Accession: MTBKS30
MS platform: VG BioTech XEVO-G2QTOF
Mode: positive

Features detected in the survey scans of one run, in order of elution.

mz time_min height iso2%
642.192 5.22 4.4e2 -
186.958 5.22 2.1e2 -
763.131 5.22 2.1e2 -
111.522 5.22 1.4e2 -
646.239 5.23 2.6e2 -
550.199 5.23 1.2e2 -
169.980 5.24 2.3e2 -
495.202 5.24 2.0e2 -
1017.360 5.24 1.2e2 -
764.265 5.25 2.2e2 -
184.984 5.26 1.9e2 -
612.181 5.26 1.8e2 -
819.300 5.30 3.3e2 -
612.158 5.30 1.2e2 -
747.137 5.31 3.8e2 -
647.125 5.31 1.9e2 -
627.189 5.31 1.4e2 -
630.286 5.33 3.3e2 -
1119.343 5.33 3.3e2 -
533.252 5.33 2.4e2 -
195.138 5.33 2.3e2 -
449.198 5.33 2.1e2 -
745.143 5.33 2.1e2 -
475.181 5.33 1.9e2 -
209.154 5.33 1.7e2 -
190.960 5.33 1.6e2 -
225.149 5.35 1.7e2 -
467.244 5.35 1.6e2 -
704.136 5.35 1.5e2 -
737.335 5.36 4.3e2 -
583.223 5.36 3.5e2 -
453.259 5.36 2.8e2 -
704.111 5.36 1.8e2 -
267.196 5.36 1.2e2 -
535.192 5.36 1.2e2 -
171.147 5.38 1.9e2 -
221.153 5.38 1.2e2 -
581.211 5.39 2.4e2 -
557.223 5.39 1.5e2 -
613.196 5.43 3.1e2 -
503.201 5.43 1.7e2 -
184.989 5.43 1.4e2 -
549.219 5.43 1.9e2 -
188.958 5.44 1.3e2 -
510.183 5.45 3.3e2 -
223.986 5.45 1.2e2 -
579.180 5.45 4.0e2 -
110.020 5.45 3.1e2 -
186.954 5.45 3.0e2 -
130.007 5.45 1.6e2 -
147.934 5.45 1.5e2 -
155.106 5.46 3.6e2 -
481.219 5.46 2.2e2 -
184.980 5.46 2.0e2 -
154.990 5.46 1.5e2 -
487.197 5.47 3.3e2 -
171.992 5.47 2.2e2 -
541.233 5.47 1.8e2 -
137.131 5.47 1.2e2 -
638.200 5.47 4.2e2 -
466.270 5.47 3.3e2 -
130.963 5.47 2.3e2 -
157.999 5.47 2.1e2 -
512.227 5.48 2.4e2 -
188.955 5.49 1.7e2 -
190.954 5.49 1.2e2 -
185.153 5.50 3.0e2 -
764.121 5.50 1.4e2 -
611.187 5.51 1.8e2 -
163.036 5.51 1.6e2 -
153.125 5.51 1.2e2 -
1250.289 5.53 4.1e2 -
569.226 5.53 2.7e2 -
1266.346 5.53 2.7e2 -
761.120 5.53 2.3e2 -
586.223 5.53 1.9e2 -
530.194 5.58 2.7e2 -
149.931 5.58 2.1e2 -
547.226 5.58 1.6e2 -
211.170 5.58 1.6e2 -
1251.338 5.58 1.5e2 -
720.114 5.58 1.2e2 -
195.142 5.58 1.2e2 -
765.112 5.59 2.9e2 -
667.180 5.59 2.6e2 -
764.144 5.59 1.7e2 -
586.236 5.59 1.5e2 -
525.267 5.61 2.8e2 -
190.959 5.61 1.6e2 -
809.098 5.61 1.2e2 -
499.206 5.62 3.8e2 -
481.195 5.62 2.6e2 -
184.988 5.62 2.1e2 -
183.139 5.62 1.5e2 -
580.191 5.63 1.8e2 -
579.210 5.63 1.6e2 -
139.115 5.64 1.9e2 -
1290.169 5.64 1.5e2 -
169.971 5.65 2.5e2 -
1289.810 5.65 2.0e2 -
590.278 5.65 1.9e2 -
139.987 5.66 1.8e2 -
513.208 5.66 1.4e2 -
182.984 5.66 1.4e2 -
1289.508 5.66 1.4e2 -
147.932 5.67 1.9e2 -
188.960 5.67 1.5e2 -
567.228 5.67 1.4e2 -
186.955 5.70 2.9e2 -
157.124 5.70 2.3e2 -
153.127 5.70 2.1e2 -
545.223 5.70 1.8e2 -
113.017 5.70 1.5e2 -
110.520 5.70 1.2e2 -
565.144 5.70 4.3e2 -
110.019 5.70 3.9e2 -
139.111 5.70 2.9e2 -
141.980 5.70 1.3e2 -
544.216 5.72 4.1e2 -
158.003 5.72 3.4e2 -
130.007 5.72 2.0e2 -
333.089 5.72 1.6e2 -
646.256 5.72 1.2e2 -
163.042 5.72 2.3e2 -
565.206 5.72 2.2e2 -
638.328 5.72 1.8e2 -
463.174 5.72 1.7e2 -
551.222 5.72 1.5e2 -
512.191 5.73 2.5e2 -
325.088 5.73 2.1e2 -
595.188 5.74 3.7e2 -
531.211 5.74 3.2e2 -
154.991 5.74 2.2e2 -
550.211 5.74 2.6e2 -
513.199 5.74 1.8e2 -
494.195 5.74 1.5e2 -
621.165 5.74 1.4e2 -
183.135 5.75 1.6e2 -
625.156 5.76 1.9e2 -
528.208 5.76 1.9e2 -
163.040 5.76 1.8e2 -
143.041 5.76 1.5e2 -
159.962 5.76 1.5e2 -
181.121 5.76 1.2e2 -
717.310 5.76 3.5e2 -
395.326 5.76 1.8e2 -
186.959 5.77 1.9e2 -
130.010 5.77 1.8e2 -
485.200 5.77 1.4e2 -
690.222 5.78 4.2e2 -
621.177 5.78 2.6e2 -
549.207 5.78 2.5e2 -
607.231 5.78 1.8e2 -
571.185 5.78 1.7e2 -
171.995 5.78 1.6e2 -
102.013 5.78 1.2e2 -
548.208 5.78 2.3e2 -
127.038 5.78 1.3e2 -
504.222 5.79 3.2e2 -
431.220 5.79 2.9e2 -
614.245 5.79 2.0e2 -
690.200 5.79 1.3e2 -
579.192 5.80 3.8e2 -
431.226 5.80 2.6e2 -
691.234 5.80 1.5e2 -
128.951 5.80 3.0e2 -
449.231 5.80 2.6e2 -
401.340 5.80 1.2e2 -
614.222 5.81 3.2e2 -
186.955 5.81 2.8e2 -
600.195 5.81 2.7e2 -
635.152 5.81 1.9e2 -
481.226 5.81 1.6e2 -
139.986 5.82 1.7e2 -
184.983 5.82 1.4e2 -
147.929 5.82 1.5e2 -
591.161 5.86 2.4e2 -
532.201 5.86 2.3e2 -
1022.400 5.88 4.1e2 -
459.177 5.88 2.1e2 -
532.223 5.88 1.8e2 -
493.194 5.90 4.0e2 -
749.138 5.90 3.0e2 -
750.126 5.90 1.9e2 -
581.210 5.90 1.9e2 -
513.219 5.90 1.6e2 -
793.100 5.90 1.3e2 -
1040.426 5.92 2.2e2 -
745.145 5.92 2.0e2 -
465.187 5.92 1.8e2 -
528.205 5.92 1.7e2 -
190.959 5.92 1.4e2 -
513.202 5.94 2.2e2 -
643.386 5.94 2.1e2 -
149.929 5.95 2.1e2 -
745.126 5.95 1.7e2 -
909.465 5.95 1.3e2 -
747.153 5.98 2.7e2 -
163.035 5.98 2.3e2 -
600.291 5.99 1.9e2 -
